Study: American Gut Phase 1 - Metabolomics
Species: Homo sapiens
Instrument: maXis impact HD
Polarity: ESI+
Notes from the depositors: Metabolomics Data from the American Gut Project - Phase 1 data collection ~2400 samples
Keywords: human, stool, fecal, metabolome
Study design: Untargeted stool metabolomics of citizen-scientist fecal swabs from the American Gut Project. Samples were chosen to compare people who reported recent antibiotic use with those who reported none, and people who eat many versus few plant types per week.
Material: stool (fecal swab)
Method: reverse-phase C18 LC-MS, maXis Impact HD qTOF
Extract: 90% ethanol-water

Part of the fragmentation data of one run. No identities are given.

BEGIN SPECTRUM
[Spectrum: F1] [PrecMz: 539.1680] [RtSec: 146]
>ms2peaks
133.0030 → 136; 185.1053 → 107; 227.0661 → 158; 311.9737 → 104; 380.8908 → 117; 409.0563 → 114
419.2265 → 149; 433.9372 → 161; 438.2299 → 111; 539.1732 → 999
END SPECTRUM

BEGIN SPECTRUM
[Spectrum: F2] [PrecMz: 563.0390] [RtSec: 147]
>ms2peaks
292.9763 → 55; 293.0123 → 999; 293.1375 → 50; 294.0186 → 119; 295.0083 → 211; 311.0236 → 76
344.9991 → 39; 389.0553 → 38; 393.2162 → 34; 401.2152 → 34
END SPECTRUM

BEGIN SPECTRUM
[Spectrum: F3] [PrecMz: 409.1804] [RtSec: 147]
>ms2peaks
101.0607 → 21; 140.0654 → 33; 201.0231 → 26; 268.9772 → 24; 326.9948 → 27; 342.9682 → 25
377.3703 → 29; 397.9247 → 24; 407.1880 → 684; 409.1830 → 999
END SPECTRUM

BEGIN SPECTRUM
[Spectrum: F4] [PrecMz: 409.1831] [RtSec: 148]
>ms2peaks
198.1010 → 13; 238.0591 → 13; 349.1831 → 77; 350.1863 → 29; 383.9909 → 17; 394.4039 → 14
405.0567 → 14; 407.0697 → 18; 407.1889 → 999; 409.1834 → 965
END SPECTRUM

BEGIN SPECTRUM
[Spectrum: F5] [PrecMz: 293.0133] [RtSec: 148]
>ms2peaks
132.0129 → 94; 156.1185 → 103; 160.1212 → 94; 165.0344 → 57; 219.9975 → 83; 224.8808 → 74
251.9807 → 74; 268.9026 → 77; 272.0413 → 66; 293.0158 → 999
END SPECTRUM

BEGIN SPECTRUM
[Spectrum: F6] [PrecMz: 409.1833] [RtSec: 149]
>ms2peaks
349.1825 → 131; 350.1877 → 18; 407.1892 → 999; 409.1856 → 136
END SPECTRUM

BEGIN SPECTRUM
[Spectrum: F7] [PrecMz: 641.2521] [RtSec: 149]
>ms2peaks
89.0593 → 214; 133.0858 → 194; 156.0115 → 119; 177.1115 → 119; 271.0326 → 161; 272.0350 → 34
327.2051 → 35; 371.2278 → 999; 372.2335 → 231; 373.2307 → 54
END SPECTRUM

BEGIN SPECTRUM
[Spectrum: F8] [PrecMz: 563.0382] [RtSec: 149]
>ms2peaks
292.8999 → 47; 293.0147 → 999; 294.0164 → 237; 295.0105 → 115; 311.0193 → 63; 329.0875 → 49
481.2582 → 172; 482.2654 → 59; 489.1774 → 53; 561.2082 → 47
END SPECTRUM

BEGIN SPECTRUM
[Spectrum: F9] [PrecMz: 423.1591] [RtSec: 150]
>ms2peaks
207.0523 → 19; 233.0656 → 27; 251.0773 → 19; 305.1600 → 35; 321.1245 → 28; 363.1627 → 162
364.1633 → 29; 365.1488 → 15; 421.1691 → 999; 423.1594 → 596
END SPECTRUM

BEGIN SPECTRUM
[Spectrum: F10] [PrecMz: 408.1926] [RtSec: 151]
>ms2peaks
349.1840 → 543; 350.1852 → 92; 408.1919 → 999
END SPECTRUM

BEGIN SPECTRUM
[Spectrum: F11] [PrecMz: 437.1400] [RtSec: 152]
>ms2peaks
203.0598 → 39; 247.0828 → 41; 251.0819 → 35; 273.0516 → 28; 327.0829 → 25; 335.0858 → 38
335.1370 → 31; 379.1270 → 104; 435.2117 → 37; 437.1396 → 999
END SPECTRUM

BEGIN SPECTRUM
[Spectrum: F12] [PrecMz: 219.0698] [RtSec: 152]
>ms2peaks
126.0460 → 153; 139.0505 → 53; 146.0417 → 228; 159.0512 → 97; 161.0622 → 111; 168.0554 → 301
181.0601 → 86; 190.0681 → 324; 193.0170 → 48; 219.0714 → 999
END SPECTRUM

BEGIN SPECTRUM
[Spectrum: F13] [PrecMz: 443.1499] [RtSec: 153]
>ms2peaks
127.9018 → 91; 201.0575 → 105; 201.1300 → 137; 238.9895 → 94; 357.1931 → 111; 364.2438 → 94
385.1447 → 609; 386.1463 → 111; 387.1530 → 105; 443.1487 → 999
END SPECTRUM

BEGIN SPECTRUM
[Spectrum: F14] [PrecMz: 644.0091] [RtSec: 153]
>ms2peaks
283.0428 → 105; 353.9588 → 103; 521.5557 → 103; 540.0054 → 120; 554.0297 → 94; 627.2983 → 164
640.9948 → 193; 641.2243 → 261; 642.2495 → 149; 644.0036 → 999
END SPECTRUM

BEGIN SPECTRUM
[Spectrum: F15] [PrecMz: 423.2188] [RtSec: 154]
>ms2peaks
180.9922 → 32; 184.0443 → 27; 287.1424 → 26; 305.1590 → 33; 363.1600 → 202; 364.1719 → 36
368.2887 → 28; 419.2049 → 40; 421.1663 → 999; 423.2184 → 279
END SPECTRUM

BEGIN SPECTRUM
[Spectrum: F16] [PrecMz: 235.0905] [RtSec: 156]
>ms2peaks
138.0319 → 104; 147.0381 → 259; 160.9905 → 98; 161.0467 → 90; 182.0599 → 95; 204.0692 → 192
205.0207 → 81; 213.0775 → 131; 231.0345 → 93; 235.0904 → 999
END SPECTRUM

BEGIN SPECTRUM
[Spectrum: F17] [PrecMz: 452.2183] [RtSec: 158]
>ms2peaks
393.2098 → 561; 394.2138 → 86; 452.2187 → 999
END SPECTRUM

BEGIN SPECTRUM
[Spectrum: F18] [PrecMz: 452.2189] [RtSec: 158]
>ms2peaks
393.2104 → 608; 394.2134 → 101; 395.2148 → 27; 452.2195 → 999
END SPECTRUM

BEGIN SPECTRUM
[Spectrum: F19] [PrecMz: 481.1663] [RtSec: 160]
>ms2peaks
131.0685 → 34; 177.0469 → 66; 195.0615 → 33; 207.0597 → 33; 221.0674 → 42; 231.0542 → 37
265.0970 → 47; 423.1465 → 58; 479.2461 → 68; 481.1697 → 999
END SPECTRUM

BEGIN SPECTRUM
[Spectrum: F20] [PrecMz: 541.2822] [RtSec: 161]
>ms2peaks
207.0552 → 218; 233.0751 → 230; 251.0844 → 206; 277.0973 → 152; 497.2228 → 650; 498.2357 → 268
523.2751 → 277; 539.2302 → 179; 539.2657 → 426; 541.2896 → 999
END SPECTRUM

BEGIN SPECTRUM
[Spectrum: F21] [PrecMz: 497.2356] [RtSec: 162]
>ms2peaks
171.1448 → 13; 184.0913 → 10; 315.3422 → 14; 364.1760 → 12; 422.7666 → 13; 437.2410 → 13
440.2661 → 11; 448.7824 → 11; 495.2422 → 242; 497.2356 → 999
END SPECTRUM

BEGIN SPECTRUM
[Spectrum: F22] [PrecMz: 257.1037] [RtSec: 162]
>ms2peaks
138.0340 → 289; 147.0419 → 231; 160.0461 → 257; 160.9852 → 142; 179.0029 → 265; 182.0610 → 278
205.0154 → 317; 235.0903 → 296; 249.0443 → 249; 257.1026 → 999
END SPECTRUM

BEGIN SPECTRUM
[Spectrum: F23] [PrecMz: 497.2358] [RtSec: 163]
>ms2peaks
437.2364 → 108; 438.2393 → 34; 495.2412 → 999; 497.2372 → 238
END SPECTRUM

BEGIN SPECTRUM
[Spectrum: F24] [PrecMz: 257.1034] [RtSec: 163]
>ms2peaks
89.0610 → 170; 147.0369 → 369; 160.0450 → 285; 182.0618 → 128; 183.0792 → 170; 204.0760 → 160
205.0169 → 155; 207.0585 → 130; 249.0381 → 226; 257.1045 → 999
END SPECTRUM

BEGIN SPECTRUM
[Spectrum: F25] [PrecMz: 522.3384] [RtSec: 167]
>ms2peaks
87.0441 → 43; 89.0596 → 492; 133.0857 → 489; 177.1122 → 228; 221.1380 → 67; 503.3062 → 999
504.3100 → 228; 505.3090 → 49; 520.3326 → 902; 522.3386 → 59
END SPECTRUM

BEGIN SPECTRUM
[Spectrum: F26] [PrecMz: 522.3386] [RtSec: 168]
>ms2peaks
89.0596 → 422; 133.0858 → 481; 177.1116 → 210; 221.1382 → 70; 265.1648 → 45; 503.3067 → 999
504.3100 → 211; 505.3126 → 46; 520.3334 → 919; 522.3384 → 43
END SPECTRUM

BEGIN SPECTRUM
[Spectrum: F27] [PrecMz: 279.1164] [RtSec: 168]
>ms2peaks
138.0326 → 172; 147.0359 → 178; 160.0461 → 269; 176.9836 → 152; 178.9980 → 158; 182.0573 → 356
204.0781 → 216; 205.0152 → 196; 277.0933 → 169; 279.1152 → 999
END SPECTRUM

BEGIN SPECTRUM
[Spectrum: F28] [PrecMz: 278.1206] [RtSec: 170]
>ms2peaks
139.0528 → 264; 155.0461 → 449; 160.0483 → 155; 161.0673 → 207; 168.0571 → 338; 183.0792 → 165
203.0727 → 150; 205.0900 → 195; 251.0797 → 173; 278.1203 → 999
END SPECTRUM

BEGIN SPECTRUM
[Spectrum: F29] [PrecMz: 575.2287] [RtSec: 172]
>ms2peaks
383.1214 → 55; 465.1954 → 47; 472.1528 → 49; 517.2247 → 227; 518.2253 → 90; 571.3120 → 147
572.2172 → 59; 572.3244 → 736; 573.3277 → 194; 575.2294 → 999
END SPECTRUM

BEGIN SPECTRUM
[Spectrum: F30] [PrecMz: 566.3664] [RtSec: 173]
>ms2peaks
89.0596 → 240; 133.0858 → 265; 177.1122 → 120; 221.1384 → 46; 309.1904 → 26; 547.3332 → 648
548.3361 → 171; 549.3378 → 45; 564.3589 → 999; 566.3653 → 57
END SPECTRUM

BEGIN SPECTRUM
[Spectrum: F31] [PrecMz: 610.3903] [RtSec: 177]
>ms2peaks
87.0436 → 32; 89.0596 → 319; 133.0858 → 356; 177.1122 → 128; 221.1389 → 40; 591.3580 → 448
592.3610 → 103; 593.3608 → 32; 608.3853 → 999; 610.3922 → 68
END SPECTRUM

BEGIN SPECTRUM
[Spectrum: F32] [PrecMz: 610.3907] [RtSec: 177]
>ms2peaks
87.0436 → 21; 89.0596 → 196; 133.0857 → 206; 177.1122 → 92; 221.1373 → 32; 591.3585 → 440
592.3617 → 124; 593.3681 → 25; 608.3856 → 999; 610.3903 → 68
END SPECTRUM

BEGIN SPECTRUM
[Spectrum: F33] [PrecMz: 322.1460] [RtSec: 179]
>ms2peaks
89.0600 → 149; 103.0416 → 97; 146.0434 → 204; 164.0719 → 467; 182.0845 → 130; 208.0539 → 154
218.1019 → 124; 221.0748 → 124; 271.1411 → 120; 322.1494 → 999
END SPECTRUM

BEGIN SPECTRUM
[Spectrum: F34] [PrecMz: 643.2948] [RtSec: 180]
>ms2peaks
525.2888 → 47; 583.2948 → 169; 584.2952 → 43; 585.2948 → 15; 641.2986 → 999; 643.2984 → 162
END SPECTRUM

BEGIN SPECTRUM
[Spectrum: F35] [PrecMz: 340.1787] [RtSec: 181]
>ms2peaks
89.0605 → 33; 90.0613 → 10; 133.0844 → 19; 188.1057 → 7; 207.0541 → 10; 210.1153 → 11
337.6715 → 16; 338.1724 → 34; 338.6775 → 11; 340.1786 → 999
END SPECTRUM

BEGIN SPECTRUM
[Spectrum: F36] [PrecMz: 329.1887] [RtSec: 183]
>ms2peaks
89.0593 → 999; 133.0835 → 688; 144.0771 → 675; 159.0503 → 151; 166.0903 → 400; 173.0792 → 302
177.1078 → 169; 210.1204 → 231; 237.0861 → 178; 327.1462 → 191
END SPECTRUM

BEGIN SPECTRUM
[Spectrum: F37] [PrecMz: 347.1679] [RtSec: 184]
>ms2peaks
89.0593 → 121; 103.0368 → 34; 133.0854 → 155; 177.1119 → 61; 219.1194 → 36; 221.1376 → 38
247.9357 → 37; 345.1555 → 63; 345.6602 → 36; 347.1672 → 999
END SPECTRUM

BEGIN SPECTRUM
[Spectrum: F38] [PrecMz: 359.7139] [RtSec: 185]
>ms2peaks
89.0596 → 999; 133.0852 → 511; 144.0771 → 490; 166.0900 → 552; 177.1099 → 225; 188.1027 → 330
210.1168 → 251; 232.1286 → 169; 337.1682 → 142; 351.2000 → 258
END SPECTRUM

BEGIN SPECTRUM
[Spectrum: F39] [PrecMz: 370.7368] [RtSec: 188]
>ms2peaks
89.0596 → 999; 124.0805 → 116; 133.0856 → 981; 155.0988 → 195; 166.0919 → 136; 177.1113 → 503
199.1255 → 196; 221.1369 → 158; 362.2212 → 138; 369.1825 → 250
END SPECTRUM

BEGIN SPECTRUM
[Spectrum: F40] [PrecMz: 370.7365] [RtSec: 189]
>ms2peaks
89.0595 → 999; 102.0669 → 137; 133.0855 → 941; 144.0779 → 167; 155.0984 → 280; 166.0921 → 141
177.1127 → 514; 199.1249 → 188; 221.1403 → 159; 369.1833 → 142
END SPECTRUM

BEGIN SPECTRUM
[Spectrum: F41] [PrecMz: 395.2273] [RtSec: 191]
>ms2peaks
89.0594 → 999; 133.0857 → 767; 144.0769 → 320; 155.0998 → 183; 166.0904 → 296; 177.1114 → 392
188.1014 → 163; 199.1215 → 82; 210.1152 → 108; 221.1385 → 135
END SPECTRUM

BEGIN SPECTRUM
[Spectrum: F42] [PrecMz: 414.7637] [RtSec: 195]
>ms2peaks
89.0597 → 873; 133.0853 → 999; 144.0783 → 164; 166.0894 → 164; 177.1128 → 641; 188.1032 → 155
199.1246 → 219; 221.1379 → 244; 243.1544 → 150; 413.2054 → 172
END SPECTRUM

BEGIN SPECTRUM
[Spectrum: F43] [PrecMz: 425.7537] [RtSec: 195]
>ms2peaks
89.0596 → 923; 133.0855 → 999; 144.0784 → 319; 166.0899 → 393; 177.1122 → 645; 188.1041 → 386
210.1158 → 451; 254.1441 → 260; 417.2411 → 699; 417.7420 → 286
END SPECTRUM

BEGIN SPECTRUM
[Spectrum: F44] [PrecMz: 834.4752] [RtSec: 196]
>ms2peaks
89.0588 → 43; 272.2290 → 25; 462.6674 → 31; 557.6085 → 25; 830.3991 → 29; 830.5239 → 50
830.5648 → 37; 831.1161 → 29; 831.5223 → 43; 834.4760 → 999
END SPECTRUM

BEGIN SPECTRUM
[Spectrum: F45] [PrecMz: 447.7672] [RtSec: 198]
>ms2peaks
89.0599 → 999; 133.0857 → 798; 144.0779 → 286; 166.0910 → 201; 177.1118 → 431; 188.1037 → 301
210.1149 → 175; 232.1288 → 264; 439.2500 → 346; 439.7557 → 246
END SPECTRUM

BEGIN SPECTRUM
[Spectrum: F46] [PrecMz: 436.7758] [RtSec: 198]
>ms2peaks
89.0596 → 999; 133.0854 → 863; 144.0764 → 134; 155.0995 → 261; 166.0901 → 241; 177.1125 → 535
188.1044 → 145; 199.1247 → 230; 221.1390 → 351; 435.2220 → 230
END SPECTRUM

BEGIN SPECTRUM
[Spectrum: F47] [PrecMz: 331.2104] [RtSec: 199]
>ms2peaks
102.0685 → 15; 188.1059 → 15; 203.1792 → 15; 214.9238 → 16; 258.0431 → 17; 273.1290 → 17
308.9372 → 17; 329.1516 → 54; 329.1996 → 165; 331.2088 → 999
END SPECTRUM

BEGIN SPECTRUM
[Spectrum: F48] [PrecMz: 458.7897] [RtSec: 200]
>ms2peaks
89.0597 → 731; 133.0856 → 999; 144.0773 → 163; 155.0998 → 132; 166.0889 → 157; 177.1123 → 510
188.1021 → 240; 210.1167 → 131; 221.1376 → 327; 457.2347 → 820
END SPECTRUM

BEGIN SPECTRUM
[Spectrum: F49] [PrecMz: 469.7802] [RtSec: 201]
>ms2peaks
89.0598 → 999; 133.0850 → 745; 177.1125 → 349; 188.1029 → 258; 210.1168 → 225; 232.1302 → 366
254.1426 → 225; 458.7906 → 226; 461.2658 → 550; 461.7676 → 364
END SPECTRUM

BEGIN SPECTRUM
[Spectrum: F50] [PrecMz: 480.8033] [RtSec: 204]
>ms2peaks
89.0595 → 898; 133.0857 → 999; 144.0778 → 249; 166.0909 → 177; 177.1129 → 629; 188.1029 → 255
199.1243 → 246; 210.1161 → 229; 221.1380 → 342; 243.1525 → 174
END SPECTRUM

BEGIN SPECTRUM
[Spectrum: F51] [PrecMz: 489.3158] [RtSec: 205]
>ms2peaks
89.0611 → 999; 103.0398 → 879; 133.0857 → 978; 177.1127 → 696; 188.1037 → 354; 221.1388 → 470
483.2828 → 563; 483.7775 → 348; 486.2382 → 378; 486.7383 → 397
END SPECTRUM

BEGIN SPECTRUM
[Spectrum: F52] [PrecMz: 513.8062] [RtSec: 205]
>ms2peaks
89.0594 → 999; 133.0856 → 990; 144.0772 → 274; 166.0892 → 320; 177.1109 → 420; 188.1023 → 338
232.1296 → 270; 503.3141 → 218; 505.2936 → 704; 505.7944 → 300
END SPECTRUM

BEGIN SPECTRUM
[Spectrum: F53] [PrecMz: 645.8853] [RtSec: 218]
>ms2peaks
89.0585 → 439; 133.0856 → 528; 177.1105 → 347; 221.1398 → 202; 634.8998 → 187; 635.3945 → 196
637.3761 → 266; 643.4096 → 290; 643.9120 → 264; 645.8849 → 999
END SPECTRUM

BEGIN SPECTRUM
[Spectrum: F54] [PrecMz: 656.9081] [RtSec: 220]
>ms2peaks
87.0417 → 124; 89.0598 → 999; 133.0853 → 833; 134.0869 → 130; 175.0968 → 134; 177.1132 → 593
221.1383 → 173; 265.1628 → 155; 655.3510 → 574; 656.9086 → 170
END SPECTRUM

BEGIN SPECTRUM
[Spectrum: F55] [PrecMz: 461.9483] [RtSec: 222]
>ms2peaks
80.0540 → 203; 89.0591 → 826; 102.0679 → 170; 124.0806 → 216; 133.0856 → 999; 146.0929 → 124
155.0993 → 311; 177.1122 → 526; 199.1271 → 141; 221.1388 → 152
END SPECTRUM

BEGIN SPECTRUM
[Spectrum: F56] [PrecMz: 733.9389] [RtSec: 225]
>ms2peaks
89.0605 → 595; 102.0682 → 222; 133.0855 → 956; 177.1125 → 731; 199.1234 → 375; 221.1385 → 233
722.9505 → 289; 731.4651 → 359; 731.9664 → 289; 733.9387 → 999
END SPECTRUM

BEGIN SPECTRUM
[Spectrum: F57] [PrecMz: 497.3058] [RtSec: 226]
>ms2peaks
89.0601 → 857; 102.0660 → 296; 124.0811 → 222; 133.0853 → 999; 146.0927 → 202; 155.1001 → 267
166.0889 → 214; 177.1121 → 591; 199.1279 → 249; 215.1268 → 539
END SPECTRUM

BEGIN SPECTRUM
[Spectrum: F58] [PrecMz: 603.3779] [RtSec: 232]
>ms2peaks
89.0598 → 148; 133.0867 → 172; 215.1282 → 999; 216.1287 → 103; 259.1534 → 157; 303.1815 → 168
567.3397 → 178; 585.3502 → 163; 586.3516 → 73; 603.3743 → 189
END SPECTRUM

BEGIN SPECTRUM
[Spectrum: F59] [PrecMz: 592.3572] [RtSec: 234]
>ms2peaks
80.0549 → 153; 89.0595 → 550; 124.0809 → 157; 133.0855 → 999; 155.1006 → 282; 177.1129 → 540
199.1242 → 180; 210.1170 → 169; 221.1383 → 328; 232.1307 → 152
END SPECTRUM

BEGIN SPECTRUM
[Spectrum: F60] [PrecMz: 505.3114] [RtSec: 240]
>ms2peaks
89.0602 → 395; 102.0665 → 183; 124.0796 → 208; 133.0845 → 565; 155.0999 → 235; 177.1147 → 260
221.1417 → 199; 243.1532 → 307; 345.1422 → 200; 503.2816 → 999
END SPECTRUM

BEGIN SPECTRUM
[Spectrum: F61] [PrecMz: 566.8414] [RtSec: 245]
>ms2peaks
87.0422 → 169; 89.0589 → 661; 124.0816 → 562; 133.0856 → 999; 155.1012 → 323; 177.1120 → 658
210.1195 → 166; 221.1374 → 273; 265.1704 → 172; 565.3121 → 307
END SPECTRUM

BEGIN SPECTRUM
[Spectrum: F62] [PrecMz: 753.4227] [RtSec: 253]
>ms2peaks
117.0927 → 73; 133.0861 → 188; 219.9700 → 98; 229.1403 → 70; 359.8891 → 79; 605.0320 → 84
613.8641 → 75; 633.3933 → 86; 750.8972 → 73; 753.4227 → 999
END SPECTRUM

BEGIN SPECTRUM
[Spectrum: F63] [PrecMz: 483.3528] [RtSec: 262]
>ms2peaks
101.0988 → 326; 103.0721 → 113; 117.0908 → 999; 149.1356 → 127; 161.0935 → 120; 175.1352 → 488
233.1703 → 127; 291.2175 → 206; 324.1757 → 130; 483.3560 → 587
END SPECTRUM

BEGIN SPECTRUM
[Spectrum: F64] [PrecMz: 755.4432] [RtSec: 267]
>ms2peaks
144.1061 → 78; 175.0987 → 70; 281.7204 → 82; 335.0988 → 68; 429.1129 → 94; 439.1851 → 68
652.9476 → 74; 746.4051 → 76; 751.5032 → 74; 755.4376 → 999
END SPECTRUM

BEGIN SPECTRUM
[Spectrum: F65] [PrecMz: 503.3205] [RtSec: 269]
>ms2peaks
132.9757 → 85; 142.0922 → 80; 149.0212 → 77; 173.1292 → 82; 177.1098 → 80; 190.1288 → 89
325.1602 → 80; 335.0247 → 89; 454.1896 → 77; 503.3173 → 999
END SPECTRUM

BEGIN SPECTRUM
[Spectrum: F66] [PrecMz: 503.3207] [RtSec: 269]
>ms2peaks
89.0585 → 137; 97.0650 → 86; 159.1003 → 79; 183.1359 → 83; 352.1801 → 83; 496.9367 → 103
501.2029 → 96; 501.2477 → 106; 501.5948 → 91; 503.3191 → 999
END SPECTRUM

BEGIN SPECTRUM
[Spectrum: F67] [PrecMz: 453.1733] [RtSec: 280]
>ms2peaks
87.0435 → 599; 119.0886 → 999; 133.1017 → 999; 149.1297 → 599; 245.0801 → 508; 287.0747 → 508
331.2430 → 527; 393.1539 → 781; 435.2855 → 854; 450.2617 → 563
END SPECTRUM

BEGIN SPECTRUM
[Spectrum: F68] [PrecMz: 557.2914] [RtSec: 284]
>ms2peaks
103.0779 → 32; 121.0997 → 32; 177.1123 → 35; 221.1368 → 57; 237.0275 → 31; 267.1718 → 34
340.9603 → 38; 555.2313 → 48; 555.2582 → 37; 557.2902 → 999
END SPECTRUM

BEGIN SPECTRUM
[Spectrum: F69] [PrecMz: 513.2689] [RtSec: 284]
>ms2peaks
155.0971 → 73; 229.9343 → 72; 275.1125 → 59; 283.0953 → 52; 375.2687 → 56; 443.2164 → 67
461.2206 → 99; 470.1963 → 56; 511.2402 → 56; 513.2671 → 999
END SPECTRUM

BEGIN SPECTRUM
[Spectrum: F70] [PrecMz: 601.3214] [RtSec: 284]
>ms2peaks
117.0628 → 36; 137.0982 → 32; 171.1411 → 41; 176.1192 → 34; 427.1411 → 36; 539.2436 → 49
587.6459 → 36; 599.2741 → 173; 599.3806 → 35; 601.3187 → 999
END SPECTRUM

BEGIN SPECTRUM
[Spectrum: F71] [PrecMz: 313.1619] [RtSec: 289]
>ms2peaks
83.0872 → 38; 101.0032 → 38; 128.0622 → 35; 151.1138 → 73; 165.1686 → 45; 181.0557 → 40
251.1595 → 36; 271.1349 → 38; 311.1739 → 101; 313.1612 → 999
END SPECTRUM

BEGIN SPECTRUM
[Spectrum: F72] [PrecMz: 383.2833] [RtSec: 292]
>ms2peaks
89.0584 → 14; 133.0891 → 17; 171.1380 → 999; 172.1414 → 157; 239.1506 → 16; 365.2537 → 129
366.2581 → 34; 381.1947 → 15
END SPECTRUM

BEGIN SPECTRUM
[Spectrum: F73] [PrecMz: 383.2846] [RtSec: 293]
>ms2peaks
89.0591 → 16; 147.1196 → 22; 171.1384 → 999; 172.1406 → 102; 187.1546 → 16; 303.2216 → 19
343.1320 → 15; 365.2526 → 117; 366.2573 → 19; 381.1869 → 24
END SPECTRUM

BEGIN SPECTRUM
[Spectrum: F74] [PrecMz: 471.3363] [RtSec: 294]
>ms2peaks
89.0591 → 41; 127.1117 → 12; 133.0856 → 38; 171.1381 → 999; 172.1412 → 113; 177.1122 → 17
453.3061 → 175; 454.3089 → 57; 469.2081 → 18; 471.3350 → 40
END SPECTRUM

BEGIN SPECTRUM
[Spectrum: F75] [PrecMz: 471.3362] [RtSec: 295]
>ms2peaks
89.0598 → 21; 133.0853 → 36; 171.1380 → 999; 172.1424 → 119; 173.1438 → 16; 177.1104 → 14
303.2166 → 13; 453.3063 → 166; 454.3119 → 63; 471.3346 → 30
END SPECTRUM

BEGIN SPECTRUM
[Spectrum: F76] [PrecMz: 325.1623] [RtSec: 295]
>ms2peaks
79.0551 → 54; 123.1172 → 92; 144.9971 → 55; 174.9928 → 60; 175.0680 → 45; 232.0475 → 65
265.1369 → 72; 307.2428 → 82; 323.1803 → 188; 325.1640 → 999
END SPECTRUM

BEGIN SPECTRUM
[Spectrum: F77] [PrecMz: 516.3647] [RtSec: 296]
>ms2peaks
89.0597 → 37; 133.0856 → 48; 171.1381 → 999; 172.1411 → 117; 173.1446 → 12; 177.1124 → 20
497.3312 → 170; 498.3351 → 44; 514.3585 → 237; 516.3654 → 14
END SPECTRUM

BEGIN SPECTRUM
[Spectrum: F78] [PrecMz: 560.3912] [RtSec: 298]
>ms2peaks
89.0595 → 67; 133.0852 → 75; 171.1378 → 999; 172.1413 → 120; 177.1115 → 23; 419.2244 → 26
541.3575 → 187; 542.3594 → 66; 558.3841 → 409; 560.3939 → 28
END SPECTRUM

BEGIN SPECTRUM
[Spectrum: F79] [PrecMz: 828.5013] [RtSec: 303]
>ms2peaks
133.0837 → 27; 171.1370 → 24; 187.1581 → 25; 354.0199 → 37; 683.3868 → 39; 748.7217 → 27
824.5499 → 120; 825.5443 → 52; 826.3956 → 32; 828.5033 → 999
END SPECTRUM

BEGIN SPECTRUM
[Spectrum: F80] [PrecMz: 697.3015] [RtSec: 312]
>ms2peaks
129.0663 → 110; 159.0871 → 110; 166.0905 → 110; 181.1124 → 124; 197.1333 → 113; 255.1723 → 221
637.2814 → 350; 693.4591 → 163; 694.4473 → 226; 697.3097 → 999
END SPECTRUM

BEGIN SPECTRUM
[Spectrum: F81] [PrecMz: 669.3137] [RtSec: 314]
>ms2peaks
117.0941 → 76; 323.2562 → 80; 343.1361 → 69; 357.1480 → 999; 358.1475 → 146; 359.1448 → 99
489.3368 → 91; 571.3474 → 150; 609.2847 → 74; 669.3043 → 143
END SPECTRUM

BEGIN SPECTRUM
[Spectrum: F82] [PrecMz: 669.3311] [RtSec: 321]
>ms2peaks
232.1345 → 66; 254.1457 → 63; 323.2552 → 66; 357.1469 → 999; 358.1478 → 301; 359.1460 → 59
375.1634 → 86; 451.1636 → 59; 609.2895 → 66; 665.7265 → 62
END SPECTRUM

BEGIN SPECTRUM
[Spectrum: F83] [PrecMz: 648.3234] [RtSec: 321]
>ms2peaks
89.0610 → 147; 146.1015 → 147; 172.1451 → 150; 271.1729 → 164; 331.1782 → 150; 332.2042 → 154
335.1660 → 999; 353.1789 → 478; 354.1805 → 197; 645.4175 → 488
END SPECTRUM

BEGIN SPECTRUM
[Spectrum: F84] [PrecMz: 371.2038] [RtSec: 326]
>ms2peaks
81.0684 → 74; 135.0804 → 71; 171.0082 → 101; 182.9531 → 84; 206.0582 → 86; 220.0701 → 63
317.2490 → 71; 328.2067 → 147; 349.1125 → 81; 371.2045 → 999
END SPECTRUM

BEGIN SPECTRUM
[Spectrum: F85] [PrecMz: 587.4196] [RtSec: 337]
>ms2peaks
89.0596 → 43; 133.0853 → 45; 177.1114 → 25; 199.1693 → 999; 200.1728 → 118; 331.2469 → 18
569.3889 → 244; 570.3928 → 65; 571.3980 → 19; 587.4207 → 211
END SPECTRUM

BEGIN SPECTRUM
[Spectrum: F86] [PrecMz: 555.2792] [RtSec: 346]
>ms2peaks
89.0582 → 197; 101.0614 → 151; 133.0855 → 248; 159.1140 → 192; 188.1059 → 165; 280.1882 → 122
379.1736 → 170; 495.2578 → 335; 553.3170 → 186; 555.2787 → 999
END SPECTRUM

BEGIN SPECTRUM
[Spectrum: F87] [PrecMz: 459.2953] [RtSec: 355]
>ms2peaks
97.1006 → 80; 135.1212 → 73; 137.1298 → 71; 145.1021 → 93; 402.2869 → 84; 411.4966 → 69
415.1797 → 102; 433.1805 → 91; 434.1920 → 80; 459.2964 → 999
END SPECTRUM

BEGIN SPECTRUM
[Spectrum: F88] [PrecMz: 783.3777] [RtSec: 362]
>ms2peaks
171.1376 → 111; 229.1411 → 108; 543.2936 → 115; 663.3384 → 123; 721.3885 → 111; 722.3770 → 125
723.3533 → 254; 724.3550 → 169; 781.3938 → 472; 783.3866 → 999
END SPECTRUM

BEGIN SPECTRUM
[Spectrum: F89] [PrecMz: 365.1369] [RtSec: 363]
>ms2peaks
169.1264 → 55; 183.1860 → 73; 211.0777 → 100; 228.2028 → 49; 230.0085 → 52; 246.1382 → 121
305.2112 → 61; 349.3225 → 61; 363.2093 → 61; 365.1384 → 999
END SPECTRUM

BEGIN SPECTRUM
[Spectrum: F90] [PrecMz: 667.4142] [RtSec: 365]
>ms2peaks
89.0598 → 999; 127.1441 → 248; 133.0853 → 894; 147.0805 → 248; 177.1093 → 294; 247.2069 → 469
664.4508 → 285; 665.4257 → 585; 665.7603 → 521; 667.4078 → 571
END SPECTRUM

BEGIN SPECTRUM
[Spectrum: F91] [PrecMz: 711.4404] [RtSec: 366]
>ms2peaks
89.0600 → 518; 133.0853 → 592; 177.1128 → 498; 247.2079 → 190; 291.2318 → 265; 703.7684 → 263
709.3410 → 661; 709.4531 → 446; 709.7809 → 565; 711.4327 → 999
END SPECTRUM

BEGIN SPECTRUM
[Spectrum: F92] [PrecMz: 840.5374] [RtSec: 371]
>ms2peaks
133.0842 → 20; 227.2005 → 27; 228.2051 → 29; 639.3549 → 23; 836.5815 → 28; 837.5049 → 95
838.0057 → 96; 838.5057 → 48; 839.0052 → 21; 840.5381 → 999
END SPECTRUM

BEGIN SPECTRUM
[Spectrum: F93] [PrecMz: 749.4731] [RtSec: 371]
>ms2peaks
89.0594 → 122; 133.0857 → 165; 177.1124 → 102; 227.2011 → 999; 228.2041 → 151; 729.4982 → 55
746.5266 → 329; 746.9719 → 182; 747.4733 → 145; 747.5284 → 168
END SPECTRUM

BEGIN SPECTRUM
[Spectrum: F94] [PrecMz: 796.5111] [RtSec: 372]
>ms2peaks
133.0853 → 24; 177.1114 → 14; 227.2027 → 16; 228.2046 → 17; 595.3285 → 21; 792.5568 → 23
793.4767 → 103; 793.9810 → 75; 794.4819 → 46; 796.5120 → 999
END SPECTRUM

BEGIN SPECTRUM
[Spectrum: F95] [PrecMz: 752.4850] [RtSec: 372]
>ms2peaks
89.0594 → 22; 133.0851 → 44; 177.1126 → 18; 227.2005 → 17; 551.3052 → 32; 749.4491 → 123
749.9518 → 98; 750.4532 → 51; 750.9539 → 20; 752.4852 → 999
END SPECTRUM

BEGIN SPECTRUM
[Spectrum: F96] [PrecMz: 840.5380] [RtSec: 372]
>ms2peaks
133.0849 → 24; 227.2004 → 30; 228.2037 → 30; 639.3546 → 25; 836.5842 → 26; 837.5045 → 58
838.0029 → 35; 838.5068 → 24; 839.0105 → 14; 840.5370 → 999
END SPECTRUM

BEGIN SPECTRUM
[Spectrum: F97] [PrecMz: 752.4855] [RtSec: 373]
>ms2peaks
133.0857 → 15; 227.2002 → 17; 228.2051 → 14; 551.3043 → 24; 749.4529 → 28; 749.9500 → 32
752.4855 → 999
END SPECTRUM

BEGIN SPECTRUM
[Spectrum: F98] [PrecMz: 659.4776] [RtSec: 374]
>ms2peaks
89.0597 → 64; 133.0857 → 66; 177.1125 → 48; 221.1383 → 27; 227.2008 → 999; 228.2039 → 158
463.2513 → 20; 641.4481 → 151; 642.4521 → 53; 659.4772 → 262
END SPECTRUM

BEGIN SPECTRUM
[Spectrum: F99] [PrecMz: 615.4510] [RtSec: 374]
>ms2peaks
89.0600 → 50; 133.0863 → 57; 177.1122 → 29; 221.1382 → 17; 227.2009 → 999; 228.2043 → 150
229.2054 → 15; 597.4206 → 110; 598.4236 → 37; 615.4512 → 123
END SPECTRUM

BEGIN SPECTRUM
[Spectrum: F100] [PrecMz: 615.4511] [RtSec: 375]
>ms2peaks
89.0595 → 49; 133.0861 → 58; 177.1121 → 33; 227.2008 → 999; 228.2042 → 159; 229.2079 → 15
419.2244 → 17; 597.4210 → 171; 598.4249 → 59; 615.4506 → 195
END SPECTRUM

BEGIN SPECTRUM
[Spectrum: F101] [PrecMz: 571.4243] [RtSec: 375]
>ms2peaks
89.0596 → 47; 133.0858 → 45; 177.1120 → 22; 221.1379 → 13; 227.2009 → 999; 228.2042 → 162
229.2068 → 15; 553.3944 → 165; 554.3990 → 49; 571.4246 → 103
END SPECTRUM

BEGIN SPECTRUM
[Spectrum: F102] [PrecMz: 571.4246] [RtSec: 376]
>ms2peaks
89.0598 → 40; 133.0858 → 43; 177.1118 → 24; 227.2007 → 999; 228.2046 → 158; 229.2059 → 15
375.1997 → 11; 553.3953 → 153; 554.3981 → 50; 571.4247 → 105
END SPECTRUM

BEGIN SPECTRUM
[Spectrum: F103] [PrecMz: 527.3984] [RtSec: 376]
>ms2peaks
89.0595 → 28; 133.0859 → 29; 177.1122 → 19; 227.2009 → 999; 228.2040 → 153; 229.2069 → 14
509.3696 → 144; 510.3720 → 49; 527.3993 → 46
END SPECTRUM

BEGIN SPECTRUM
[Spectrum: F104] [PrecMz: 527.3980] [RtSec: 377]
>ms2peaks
89.0598 → 29; 133.0859 → 36; 177.1123 → 18; 227.2007 → 999; 228.2040 → 138; 229.2073 → 12
509.3686 → 156; 510.3722 → 49; 527.3995 → 52
END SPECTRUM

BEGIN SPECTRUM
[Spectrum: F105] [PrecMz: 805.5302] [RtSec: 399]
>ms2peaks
133.0872 → 66; 177.1120 → 67; 325.2768 → 48; 511.2986 → 35; 729.4159 → 41; 801.5159 → 35
801.5727 → 40; 802.4842 → 48; 803.4824 → 34; 805.5287 → 999
END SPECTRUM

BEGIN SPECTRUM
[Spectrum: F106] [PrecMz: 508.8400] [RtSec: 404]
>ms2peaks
89.0607 → 121; 133.0825 → 67; 211.2021 → 50; 227.2017 → 282; 255.2309 → 999; 256.2375 → 173
276.1557 → 53; 327.1996 → 57; 447.2742 → 76; 507.2912 → 168
END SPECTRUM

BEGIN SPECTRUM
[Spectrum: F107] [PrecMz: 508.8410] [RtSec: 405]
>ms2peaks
89.0597 → 119; 133.0850 → 78; 166.0898 → 50; 177.1119 → 104; 227.2002 → 324; 255.2316 → 999
256.2371 → 266; 447.2626 → 54; 501.3412 → 47; 507.2939 → 113
END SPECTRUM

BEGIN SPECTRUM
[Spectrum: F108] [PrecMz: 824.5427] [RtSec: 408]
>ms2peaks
255.2315 → 33; 256.2370 → 19; 257.2397 → 14; 595.3282 → 27; 820.5885 → 20; 824.5423 → 999
END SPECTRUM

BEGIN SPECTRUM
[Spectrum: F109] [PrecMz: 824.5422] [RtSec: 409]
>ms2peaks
255.2326 → 28; 256.2335 → 27; 595.3282 → 24; 820.5919 → 19; 824.5431 → 999
END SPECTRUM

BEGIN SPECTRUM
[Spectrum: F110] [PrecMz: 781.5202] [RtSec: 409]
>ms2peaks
779.5131 → 999; 781.5199 → 109
END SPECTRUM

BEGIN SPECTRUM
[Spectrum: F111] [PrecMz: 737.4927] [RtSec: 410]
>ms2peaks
507.2775 → 12; 735.4869 → 999; 737.4926 → 103
END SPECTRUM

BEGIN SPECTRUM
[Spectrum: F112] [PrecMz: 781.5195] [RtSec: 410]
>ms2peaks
551.3047 → 11; 779.5131 → 999; 781.5197 → 108
END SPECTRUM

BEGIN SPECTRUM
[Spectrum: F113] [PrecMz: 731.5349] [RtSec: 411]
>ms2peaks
89.0594 → 61; 133.0854 → 56; 177.1120 → 21; 255.2322 → 999; 256.2357 → 168; 257.2410 → 12
507.2773 → 24; 713.5041 → 59; 714.5087 → 20; 731.5363 → 161
END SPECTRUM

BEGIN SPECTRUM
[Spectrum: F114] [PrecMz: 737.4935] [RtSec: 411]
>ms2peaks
507.2762 → 12; 735.4864 → 999; 737.4926 → 103
END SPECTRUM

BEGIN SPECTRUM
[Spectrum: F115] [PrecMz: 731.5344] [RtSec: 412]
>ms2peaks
89.0600 → 45; 133.0858 → 52; 177.1130 → 26; 255.2321 → 999; 256.2346 → 184; 257.2364 → 21
507.2762 → 19; 713.5023 → 71; 714.5129 → 13; 731.5364 → 160
END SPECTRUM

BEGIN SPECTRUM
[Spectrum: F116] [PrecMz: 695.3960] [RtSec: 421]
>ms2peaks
89.0580 → 86; 199.1325 → 108; 227.1985 → 146; 515.3284 → 134; 575.3560 → 163; 633.3976 → 145
635.3700 → 238; 692.4594 → 164; 693.4324 → 198; 695.4031 → 999
END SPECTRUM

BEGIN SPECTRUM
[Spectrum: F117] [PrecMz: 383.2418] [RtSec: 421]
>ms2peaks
101.0744 → 58; 112.0686 → 56; 125.1359 → 58; 147.0690 → 84; 206.0635 → 54; 214.1631 → 77
338.3431 → 51; 363.3035 → 54; 381.2608 → 82; 383.2415 → 999
END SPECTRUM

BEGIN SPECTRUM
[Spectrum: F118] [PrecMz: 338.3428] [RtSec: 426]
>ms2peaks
83.0858 → 91; 86.0596 → 88; 87.0422 → 104; 95.0840 → 157; 123.1125 → 108; 124.1067 → 88
124.1213 → 104; 128.1051 → 88; 321.3130 → 114; 338.3451 → 999
END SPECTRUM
